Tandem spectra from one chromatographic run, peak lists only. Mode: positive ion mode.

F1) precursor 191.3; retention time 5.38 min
strong (>30%): 106.1 131.2 133.2 149.2 191.3 191.3 191.3 191.4
medium (5-30%): 91.1 105.2 117.2 119.2 132.2 145.2 150.1 150.2 159.2 191.3

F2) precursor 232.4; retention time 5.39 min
strong (>30%): 69.1 114.2 146.3
medium (5-30%): 87.1 96.2 97.2 129.2 200.3 214.4 232.4 232.4 232.4
weak (<5%): 69.1 72.2 79.1 101.1 172.3 173.5

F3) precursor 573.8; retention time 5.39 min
strong (>30%): 144.2 150.2 182.3 210.3 269.4 513.7 541.8
medium (5-30%): 84.1 173.5 173.5 227.3 255.4 287.4 430.6 481.7 514.7 542.8 573.8

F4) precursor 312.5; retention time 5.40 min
strong (>30%): 312.5 312.5 312.5 312.5
medium (5-30%): 164.3 220.3 234.3 249.4 252.4 277.4 280.4 294.4 294.5 295.4 295.4 312.5

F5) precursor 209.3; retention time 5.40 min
strong (>30%): 95.1 151.2
medium (5-30%): 81.1 81.2 85.0 99.1 103.1 109.2 127.2 149.2 149.3 191.3 209.3 209.3 209.4
weak (<5%): 105.2 144.1 209.3

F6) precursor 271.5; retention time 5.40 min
strong (>30%): 271.5
medium (5-30%): 95.2 99.2 136.2 151.2 173.5 193.3 211.3 271.4 271.4
weak (<5%): 111.2 123.2 165.3 179.2 212.3 240.3

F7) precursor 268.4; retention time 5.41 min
strong (>30%): 117.2
medium (5-30%): 59.1 155.2 208.3 236.3 268.4 268.4 268.4 268.4 268.5
weak (<5%): 86.1 146.8 163.2 208.3 236.4 250.4 250.4 250.4

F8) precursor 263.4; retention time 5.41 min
strong (>30%): 203.3 263.4 263.4
medium (5-30%): 109.2 183.3 189.3 203.3 204.3 231.3 232.3 246.4

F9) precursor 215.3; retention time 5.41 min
strong (>30%): 95.2 100.2 114.2
medium (5-30%): 57.1 67.1 95.1 109.2 119.2 127.2 137.2 137.2 155.2 156.3 174.3 215.3 215.4
weak (<5%): 55.1 81.1

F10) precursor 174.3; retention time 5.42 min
strong (>30%): 100.2
medium (5-30%): 55.1 83.2 97.2 125.2 174.3
weak (<5%): 67.1 69.1 81.2 87.1 107.2 157.3 174.3 174.3

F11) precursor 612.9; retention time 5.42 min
strong (>30%): 184.3
medium (5-30%): 124.2 125.2 142.2 173.5 185.3 216.3 245.4 612.9
weak (<5%): 86.2 110.2 166.3 169.2 173.5 201.3 578.8 594.8 595.8

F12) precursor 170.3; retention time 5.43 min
strong (>30%): 55.1 79.1 83.2 97.2 107.2 124.2 125.2 170.3
medium (5-30%): 55.1 57.1 67.1 69.1 81.2 93.2 135.2 142.3 152.3 153.2

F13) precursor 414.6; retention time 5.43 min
strong (>30%): 319.4 333.5 351.5 361.5 379.5 379.5 397.5 397.5 414.6 414.6
medium (5-30%): 273.4 301.4 315.4 319.4 347.5 351.5 365.4 365.5

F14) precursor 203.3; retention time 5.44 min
strong (>30%): 203.3
medium (5-30%): 121.2 146.2 175.3 188.3
weak (<5%): 55.1 83.2 105.2 159.2 160.3 162.3 173.5 185.3 203.2 203.3 203.3 203.4 203.4

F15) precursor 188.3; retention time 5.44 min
strong (>30%): 114.2
medium (5-30%): 55.1 58.1 69.1 79.1 83.2 97.2 107.2 125.2 135.2 142.3 153.2 170.3 188.2 188.3 188.3 188.3
weak (<5%): 55.1

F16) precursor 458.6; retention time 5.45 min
strong (>30%): 103.1 425.6
medium (5-30%): 87.1 89.1 133.2 147.2 235.4 347.5 365.5 379.5 393.5 397.6 407.5 407.6 411.5 425.6 443.6 443.7

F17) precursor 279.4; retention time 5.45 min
strong (>30%): 72.2 279.4 279.4
medium (5-30%): 120.2 149.2 201.2 219.3 247.4 248.3 248.4 266.4 279.4
weak (<5%): 173.5 220.3 234.3 247.4 262.4 279.5

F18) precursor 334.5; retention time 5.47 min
strong (>30%): 84.2 148.3 276.4 277.4 304.4 305.4 305.5 318.5 319.4 319.5
medium (5-30%): 124.2 161.3 173.3 217.3 231.3 318.5

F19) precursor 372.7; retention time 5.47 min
strong (>30%): 117.2 372.7
medium (5-30%): 89.1 114.2 133.2 146.3 161.2 177.3 242.4 259.5 337.5 355.5 355.6 372.6
weak (<5%): 103.1 118.2 227.4 356.6

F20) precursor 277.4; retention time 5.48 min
strong (>30%): 70.1 277.4
medium (5-30%): 86.2 120.2 164.2 180.3 277.4 277.5
weak (<5%): 123.2 146.8 217.3 217.3 217.3 236.4 245.3 246.4 259.3 259.4

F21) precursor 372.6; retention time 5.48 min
strong (>30%): 89.1 117.2 372.7
medium (5-30%): 114.2 118.2 133.2 146.3 161.2 177.3 242.4 259.5 337.5 355.5 355.6 372.6
weak (<5%): 340.4 355.5 356.6

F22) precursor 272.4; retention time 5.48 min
strong (>30%): 69.1 144.2 212.3 272.4 272.4
medium (5-30%): 73.1 97.2 129.2 156.2 170.2 219.3 237.3 255.4 272.5 272.5 272.5
weak (<5%): 112.2 223.3

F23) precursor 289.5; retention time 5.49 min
strong (>30%): 84.1 86.2 146.3
medium (5-30%): 69.1 144.2 212.3 272.4 289.5
weak (<5%): 87.2 116.2 147.3 173.5 184.3 211.4 257.4

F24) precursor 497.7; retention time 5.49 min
strong (>30%): 173.5 445.6 445.6 463.6 463.6 480.6 481.6 481.7 497.7
medium (5-30%): 399.5 417.5 431.5 431.6 435.6 448.6 449.6 462.6 480.7

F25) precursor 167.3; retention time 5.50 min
strong (>30%): 167.3
medium (5-30%): 85.0 103.1 107.2 109.2 110.2 167.3
weak (<5%): 57.0 70.1 79.1 81.2 93.2 107.2 121.2 125.2 149.2 167.2 167.3

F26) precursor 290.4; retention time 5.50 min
strong (>30%): 84.1 86.2 87.2 146.3 147.3 290.5
medium (5-30%): 69.1 85.1 144.2 145.2 213.3 273.4 273.4 290.5
weak (<5%): 70.1 185.3

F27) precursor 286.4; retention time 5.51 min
strong (>30%): 86.2 146.3
medium (5-30%): 69.1 84.1 144.2 173.5 212.3 272.4
weak (<5%): 84.6 116.2 173.5 184.3 211.4 271.4

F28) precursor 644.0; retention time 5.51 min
strong (>30%): 86.2 146.3 289.5
medium (5-30%): 83.7 120.2 146.8 146.9 147.5 173.5 218.7 245.4 245.4 272.4 290.5 431.8 625.9 626.8 643.9

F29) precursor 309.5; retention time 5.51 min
strong (>30%): 120.2 180.3
medium (5-30%): 84.1 86.2 121.2 186.3 196.3 232.3 292.4 309.5 309.5
weak (<5%): 121.2 130.2 136.2 163.2 179.2

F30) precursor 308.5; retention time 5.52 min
strong (>30%): 120.2 180.3 308.5
medium (5-30%): 84.1 121.2 186.3 216.3 232.3 244.3 264.5 267.4 276.4 290.4 292.4 308.5 308.5

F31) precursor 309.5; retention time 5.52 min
strong (>30%): 120.2 180.3
medium (5-30%): 84.1 86.2 121.2 121.2 181.3 186.3 196.3 292.4 309.5 309.5
weak (<5%): 130.2 139.2 163.2 173.5 232.3

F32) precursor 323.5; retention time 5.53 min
strong (>30%): 120.2 144.2 176.3 323.5
medium (5-30%): 84.1 116.2 158.2 159.2 263.4 291.4 292.4 306.4 323.5
weak (<5%): 177.3 186.3 291.5

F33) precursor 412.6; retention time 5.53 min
strong (>30%): 173.5 331.4 345.4 349.5 359.5 377.5 377.5 380.5 394.5 395.5 412.6 412.6 412.6
medium (5-30%): 127.2 197.2 359.5 363.5 395.6

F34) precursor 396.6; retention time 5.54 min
strong (>30%): 365.5 379.5 396.6 396.6 396.6
medium (5-30%): 298.5 315.4 323.4 337.5 347.5 361.5 364.5 378.5 378.5 380.5 396.5

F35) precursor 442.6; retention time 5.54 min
strong (>30%): 329.4 347.5 361.5 375.5 379.5 389.5 389.5 393.5 407.5 407.6 425.6 442.6 442.6
medium (5-30%): 347.4 365.5 407.5 408.5 426.6

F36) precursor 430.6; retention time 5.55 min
strong (>30%): 335.4 349.5 363.5 367.5 377.5 395.5 413.6 430.7
medium (5-30%): 173.5 289.4 317.4 331.4 335.4 377.5 381.5 395.5 395.6 430.6

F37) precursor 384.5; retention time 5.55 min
strong (>30%): 271.4 289.4 303.4 307.4 321.5 331.4 335.4 349.5 352.5 352.5 367.5 368.5 384.5 384.5 384.6 384.6

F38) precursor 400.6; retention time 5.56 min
strong (>30%): 293.4 307.4 321.4 321.5 335.4 339.4 349.5 353.5 367.5 367.5 385.5 385.5
medium (5-30%): 261.4 275.4 307.4 317.4 335.4 353.4

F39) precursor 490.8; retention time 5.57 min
strong (>30%): 89.1 103.1 133.2 473.7
medium (5-30%): 87.1 131.2 173.5 177.3 377.5 423.5 437.6 455.6 473.6 474.7 490.7 490.7 490.7 490.8

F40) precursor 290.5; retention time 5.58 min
strong (>30%): 84.1 86.2 87.2 146.3 147.3 290.5
medium (5-30%): 85.1 109.2 127.2 144.2 145.2 169.3 213.3 227.4 273.4 290.5
weak (<5%): 115.2

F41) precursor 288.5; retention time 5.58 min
strong (>30%): 84.1 86.2 146.3
medium (5-30%): 144.2 212.3 272.4
weak (<5%): 69.1 116.2 156.2 173.5 183.3 184.3 211.4 257.4 271.4 288.5

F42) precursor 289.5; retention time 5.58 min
strong (>30%): 84.1 86.2 146.3
medium (5-30%): 144.2 212.3 272.4 289.5
weak (<5%): 116.2 147.3 156.2 169.3 183.3 184.3 211.4 257.4 271.4

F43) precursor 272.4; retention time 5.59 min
strong (>30%): 212.3 272.4 272.4
medium (5-30%): 69.1 97.2 98.2 111.2 156.2 170.2 173.5 183.3 237.3 240.4 255.4 272.4 272.5
weak (<5%): 135.2 177.2

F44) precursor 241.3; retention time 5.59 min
strong (>30%): 241.4
medium (5-30%): 84.2 85.2 135.2 163.2 173.5 181.3 241.3
weak (<5%): 69.1 85.1 93.2 107.2 121.2 139.2 149.2 167.2 209.3 223.4

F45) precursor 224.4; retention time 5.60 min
strong (>30%): 168.3 224.4
medium (5-30%): 86.1 126.2
weak (<5%): 57.1 58.1 83.1 84.1 85.1 109.1

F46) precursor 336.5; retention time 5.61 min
strong (>30%): 336.6
medium (5-30%): 318.5 336.5 336.6
weak (<5%): 205.3 228.3 237.4 238.4 260.3 277.4 292.4 304.4 305.4 305.5 319.5 319.5 336.5

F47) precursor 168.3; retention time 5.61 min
strong (>30%): 86.1 126.2 168.3
medium (5-30%): 58.1 69.1 83.1 85.1 109.1
weak (<5%): 56.1 81.2 84.1 85.0 102.2 109.2 127.2 150.2 168.3 168.3

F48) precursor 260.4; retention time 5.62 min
strong (>30%): 99.1
medium (5-30%): 146.2 201.3 260.4 260.4 260.5
weak (<5%): 57.1 71.1 72.1 86.1 114.2 158.2 158.3 173.5 207.3 229.4 243.4 260.4

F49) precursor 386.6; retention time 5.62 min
strong (>30%): 103.1 117.2
medium (5-30%): 103.2 161.2 273.4 291.4 291.4 305.4 309.4 319.4 323.4 333.5 337.4 351.5 351.5 369.5 369.5 386.6

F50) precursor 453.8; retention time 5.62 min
strong (>30%): 435.8 453.8
medium (5-30%): 114.2 209.4 226.4 228.4 322.6 436.8
weak (<5%): 96.2 113.2 208.4 210.4 227.4 321.6 323.6 339.6 340.6 453.9

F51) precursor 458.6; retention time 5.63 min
strong (>30%): 173.5 345.4 363.5 377.5 391.5 395.5 405.5 405.6 409.5 423.5 423.6 441.6 441.6 458.6
medium (5-30%): 317.4 391.5 458.7 458.7

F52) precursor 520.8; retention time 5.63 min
strong (>30%): 89.1 133.2 503.8
medium (5-30%): 87.1 134.2 177.3 221.4 504.8 520.8
weak (<5%): 90.2 131.2 173.5 175.3 178.3 283.5 415.7 459.7 520.7

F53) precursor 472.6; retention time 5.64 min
strong (>30%): 173.5 331.4 359.5 377.5 391.5 401.6 405.5 409.6 419.5 419.6 423.5 437.6 437.6 437.8 455.6 455.8 472.7
medium (5-30%): 387.5

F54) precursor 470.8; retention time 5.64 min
strong (>30%): 435.8 453.8 454.8
medium (5-30%): 209.4 322.6 436.8
weak (<5%): 114.2 226.4 228.4 323.6 340.6 417.6 421.5 435.6 435.6 453.6 453.6 470.7

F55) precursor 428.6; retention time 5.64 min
strong (>30%): 99.1 101.2 129.2 315.4 347.5 347.5 361.4 365.5 375.5 379.5 393.5 393.5 411.5 411.6 428.6
medium (5-30%): 85.1 127.2 175.3

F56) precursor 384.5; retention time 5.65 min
strong (>30%): 261.4 271.4 289.4 303.4 321.5 331.4 349.5 352.5 352.5 366.5 366.5 367.5 384.5 384.5 384.6 384.6
medium (5-30%): 289.4

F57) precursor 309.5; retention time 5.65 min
strong (>30%): 102.2 120.2 180.3 249.4 309.5
medium (5-30%): 59.1 130.2 136.2 175.3 200.3 235.3 260.3 277.4 277.4 292.4 309.5
weak (<5%): 113.1

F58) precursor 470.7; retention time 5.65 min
strong (>30%): 435.8 453.8
medium (5-30%): 209.4 322.6 435.6 435.6 453.6 454.8 470.7
weak (<5%): 114.2 173.5 226.4 375.5 403.5 407.5 417.6 421.5 453.6

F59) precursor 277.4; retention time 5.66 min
strong (>30%): 120.2 130.2
medium (5-30%): 70.1 277.4 277.4 277.5
weak (<5%): 91.1 131.2 173.5 217.3 245.3 245.3 245.4 246.4 259.4 259.4 260.4

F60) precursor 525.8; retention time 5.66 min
strong (>30%): 525.8
medium (5-30%): 459.6 473.6 491.6 508.7 509.7 525.7 525.8
weak (<5%): 413.5 431.6 445.6 477.6 491.6 491.7 493.6 507.7 507.7 508.7

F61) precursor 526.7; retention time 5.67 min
strong (>30%): 491.6 526.7 526.8
medium (5-30%): 173.5 173.5 431.6 459.6 463.6 473.6 473.6 477.6 491.6 491.7 492.6 492.7 509.7 510.7 526.8

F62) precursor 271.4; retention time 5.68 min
strong (>30%): 98.2 211.4 271.4
medium (5-30%): 81.2 105.2 107.2 119.2 151.2 173.5 179.2 193.3 211.3 221.3 271.4 271.4 271.5
weak (<5%): 115.2 189.2

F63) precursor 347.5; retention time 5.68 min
strong (>30%): 109.2 169.3 176.3 316.5 347.5 347.5
medium (5-30%): 86.2 101.2 111.2 123.2 123.2 146.8 193.3 304.5 313.5 315.4 347.5 347.6

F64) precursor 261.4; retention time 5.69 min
strong (>30%): 229.4 261.4
medium (5-30%): 55.1 69.1 83.2 111.2 121.2 157.2 173.5 186.3 189.3 199.3 201.3 214.3 244.4 261.4
weak (<5%): 103.1

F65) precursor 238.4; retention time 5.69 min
strong (>30%): 162.2 207.3 208.3
medium (5-30%): 95.2 105.2 107.2 109.2 133.2 133.2 151.2 161.2 161.3 179.2 179.3 179.3 180.2 190.2 221.3

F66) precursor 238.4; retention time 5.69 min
strong (>30%): 178.3 206.3 207.3 238.4 238.4 238.5
medium (5-30%): 136.2 137.2 162.2 178.3 197.3 202.4 206.3 208.3 220.4 220.4 238.3
weak (<5%): 146.9

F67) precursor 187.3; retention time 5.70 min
strong (>30%): 81.2 109.2 127.2 137.2 141.2
medium (5-30%): 67.1 79.1 85.1 88.1 93.2 95.1 99.2 155.2 169.3 173.5 187.3 187.3
weak (<5%): 158.2

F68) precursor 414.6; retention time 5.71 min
strong (>30%): 273.4 301.4 319.4 333.5 347.5 351.5 361.5 379.5 379.5 397.5 414.6
medium (5-30%): 203.2 259.4 365.4 365.5 379.6 397.5 414.6

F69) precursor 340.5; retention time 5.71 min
strong (>30%): 88.1 340.5 340.5
medium (5-30%): 175.3 202.3 203.3 235.4 262.4 280.4 304.5 308.4 308.5 322.5 322.5 340.5 340.6
weak (<5%): 262.3 309.4

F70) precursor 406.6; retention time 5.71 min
strong (>30%): 406.6
medium (5-30%): 406.6 406.6 406.7
weak (<5%): 328.5 333.5 346.5 347.5 347.5 353.5 360.6 362.6 375.5 375.5 388.6 389.5 389.6

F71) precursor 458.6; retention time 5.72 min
strong (>30%): 347.5 365.5 375.5 379.5 393.5 407.5 407.6 411.5 425.6 425.6 443.6
medium (5-30%): 319.4 329.4 333.4 361.5 393.5 397.5 407.5

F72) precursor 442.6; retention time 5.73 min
strong (>30%): 347.5 361.5 375.5 379.5 389.5 393.5 407.5 407.6 425.6 442.6
medium (5-30%): 115.2 301.4 329.4 365.5 389.5 407.5 408.5 425.6

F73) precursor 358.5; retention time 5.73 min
strong (>30%): 358.6
medium (5-30%): 217.3 235.3 245.3 263.4 263.4 277.4 281.4 291.4 295.4 305.4 309.4 323.4 323.5 341.5 358.6

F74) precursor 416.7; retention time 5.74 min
strong (>30%): 89.1 117.2
medium (5-30%): 133.2 161.2 177.3 381.5 381.5 399.6 400.6 416.6 416.7
weak (<5%): 103.1 118.2 321.4 335.4 353.5 363.5 399.5

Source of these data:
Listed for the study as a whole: Synechococcus, environmental samples
Instrument: Orbitrap ID-X
Preparation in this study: Solid-phase extraction (PPL) of marine DOM and algal extracts; LC-MS/MS on Orbitrap ID-X, positive mode, data-dependent MS2.
Sample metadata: method: Orbitrap ID-X, positive mode, MS2; extract: PPL solid-phase extraction
Study: DOM Interlab-LCMS 2021 - lab13
Tags: DOM, Interlab study
MassIVE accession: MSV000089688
